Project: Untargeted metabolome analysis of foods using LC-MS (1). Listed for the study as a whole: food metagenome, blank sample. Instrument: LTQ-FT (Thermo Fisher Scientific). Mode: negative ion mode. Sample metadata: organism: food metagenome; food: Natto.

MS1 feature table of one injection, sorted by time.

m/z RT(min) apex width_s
522.240 46.07 7.8e4 14
665.294 46.10 1.4e5 17
600.794 46.10 1.1e5 17
690.561 46.10 9.3e4 29
613.829 46.10 8.4e4 20
476.277 46.10 7.3e4 12
789.209 46.10 6.6e4 25
552.447 46.10 6.4e4 34
1063.349 46.10 5.6e4 17
1116.560 46.13 1.2e5 18
612.651 46.13 8.0e4 1300
467.076 46.13 6.0e4 20
863.708 46.17 1.6e5 16
701.152 46.17 1.5e5 18
909.178 46.17 9.6e4 20
1102.261 46.17 7.7e4 18
1011.556 46.19 1.2e5 13
690.543 46.19 8.9e4 14
1103.265 46.19 7.1e4 14
844.389 46.19 6.0e4 20
614.745 46.22 8.7e4 1275
1337.326 46.22 8.6e4 13
813.299 46.25 1.4e5 15
1121.270 46.25 1.3e5 20
1379.338 46.28 7.0e4 17
381.192 46.28 6.0e4 17
552.463 46.28 5.9e4 19
390.240 46.32 2.2e5 30
682.451 46.32 1.2e5 14
801.453 46.32 1.1e5 14
690.574 46.32 9.5e4 17
967.217 46.32 9.4e4 25
613.845 46.32 8.9e4 17
621.269 46.32 8.2e4 14
789.224 46.32 7.0e4 13
638.188 46.32 7.0e4 22
1057.405 46.32 7.0e4 10
253.051 46.35 2.5e5 15
505.267 46.35 2.0e5 17
1099.390 46.35 1.4e5 12
906.369 46.35 1.2e5 17
1099.916 46.35 8.7e4 12
977.238 46.35 7.9e4 20
577.121 46.35 7.4e4 15
897.322 46.35 7.3e4 15
743.290 46.35 5.7e4 15
1153.271 46.39 2.7e5 12
1111.259 46.39 1.9e5 14
805.211 46.39 1.4e5 13
578.263 46.39 1.2e5 15
841.352 46.39 1.0e5 15
748.299 46.39 9.3e4 14
606.351 46.39 9.1e4 15
465.215 46.39 8.5e4 17
981.345 46.39 6.5e4 12
415.104 46.39 6.5e4 14
1081.248 46.42 3.0e5 17
883.362 46.42 1.7e5 13
924.322 46.42 1.7e5 17
758.411 46.42 9.4e4 13
560.309 46.42 9.1e4 15
613.854 46.42 7.6e4 20
690.592 46.42 7.5e4 22
789.239 46.42 5.8e4 7
1051.239 46.45 2.2e5 14
671.399 46.45 1.2e5 14
1102.570 46.45 6.1e4 16
625.298 46.48 2.2e5 16
1252.107 46.48 2.1e5 12
971.453 46.48 1.9e5 14
408.193 46.48 1.8e5 20
1061.260 46.48 6.6e4 16
641.293 46.50 1.9e5 15
583.204 46.50 1.7e5 19
991.443 46.50 1.7e5 12
671.303 46.50 1.3e5 13
690.561 46.50 8.7e4 39
543.294 46.50 8.4e4 12
613.834 46.50 7.9e4 32
745.415 46.50 7.2e4 10
887.431 46.50 6.5e4 13
1051.465 46.50 5.9e4 13
846.573 46.53 1.6e5 12
1021.454 46.53 1.5e5 13
1237.590 46.53 9.1e4 15
864.526 46.53 7.6e4 12
538.361 46.53 6.6e4 17
552.452 46.53 5.8e4 35
1131.250 46.53 5.6e4 19
911.658 46.56 2.0e5 12
522.200 46.56 8.1e4 15
618.290 46.56 7.3e4 13
367.067 46.56 7.2e4 29
1101.238 46.56 7.2e4 12
545.131 46.59 2.0e5 15
685.300 46.61 1.8e5 14
540.377 46.61 9.4e4 14
712.426 46.61 6.7e4 13
1325.605 46.61 6.3e4 14
662.298 46.64 1.2e5 14
724.278 46.64 9.8e4 15
607.242 46.64 6.4e4 12
1041.551 46.67 1.1e5 14
621.219 46.67 8.3e4 14
1171.619 46.67 7.0e4 12
906.510 46.67 5.7e4 14
1018.476 46.70 7.1e4 41
841.375 46.73 9.3e4 25
764.330 46.73 7.4e4 17
600.795 46.76 1.1e5 15
691.331 46.76 7.7e4 17
475.293 46.78 1.7e5 15
861.438 46.78 1.2e5 14
1466.758 46.81 1.1e5 25
761.361 46.81 1.0e5 12
690.578 46.81 7.6e4 23
789.226 46.81 5.6e4 12
752.457 46.84 1.9e5 13
486.215 46.84 1.9e5 24
657.398 46.84 1.7e5 13
1265.622 46.84 1.1e5 13
1086.525 46.84 7.4e4 25
1090.582 46.84 6.8e4 13
584.272 46.84 5.9e4 15
655.308 46.87 1.8e5 8
732.874 46.87 1.7e5 24
632.305 46.87 1.1e5 15
535.260 46.87 6.4e4 13
613.832 46.90 6.5e4 7
577.121 46.92 9.3e4 17
1173.263 46.92 7.5e4 15
1211.398 46.92 6.7e4 15
1310.111 46.95 1.5e5 10
415.235 46.95 1.0e5 13
613.849 46.95 7.2e4 22
700.306 46.95 6.6e4 15
654.300 46.95 6.5e4 15
1258.484 46.95 6.4e4 12
919.347 46.98 6.6e4 13
741.311 47.01 1.9e5 15
716.436 47.01 8.5e4 13
610.289 47.03 2.2e5 14
547.110 47.06 7.4e4 17
618.387 47.06 6.2e4 14
724.278 47.09 6.1e4 14
959.487 47.15 6.0e4 14
629.267 47.18 7.4e4 12
583.261 47.18 6.6e4 12
607.241 47.18 6.1e4 16
640.393 47.21 2.4e5 19
390.240 47.21 2.2e5 9
656.298 47.21 6.7e4 17
690.612 47.21 6.7e4 10
539.288 47.21 6.5e4 16
613.877 47.21 6.3e4 10
447.262 47.21 6.3e4 14
663.267 47.24 2.7e5 14
952.553 47.24 1.9e5 24
610.794 47.24 1.2e5 17
797.461 47.24 8.6e4 14
416.147 47.24 5.9e4 16
740.326 47.27 1.3e5 17
674.284 47.29 1.7e5 16
635.162 47.29 1.0e5 15
1222.097 47.29 9.5e4 12
347.198 47.29 6.0e4 16
491.252 47.29 5.7e4 16
455.324 47.32 1.3e5 29
433.114 47.32 1.1e5 17
690.590 47.32 7.3e4 15
614.318 47.32 6.8e4 21
705.383 47.35 3.1e5 12
582.242 47.35 1.5e5 17
648.300 47.35 1.2e5 15
613.860 47.38 6.3e4 24
1131.561 47.41 8.7e4 19
457.114 47.44 1.2e5 19
864.314 47.44 1.2e5 16
1216.614 47.44 7.6e4 17
503.120 47.46 2.7e5 21
880.516 47.46 1.4e5 14
703.331 47.46 1.2e5 19
765.347 47.46 7.5e4 14
547.110 47.46 6.5e4 26
1124.424 47.49 1.4e5 12
1154.435 47.49 8.3e4 11
533.130 47.49 6.4e4 19
373.187 47.55 2.2e5 5
1002.497 47.58 1.3e5 17
1119.563 47.58 1.1e5 14
790.364 47.58 6.2e4 22
613.830 47.58 5.8e4 14
446.266 47.64 1.2e5 12
653.294 47.64 8.2e4 23
669.306 47.64 5.7e4 21
657.347 47.67 2.6e5 19
693.167 47.67 2.5e5 17
764.434 47.67 1.5e5 12
1051.624 47.70 1.8e5 27
690.597 47.70 6.6e4 7
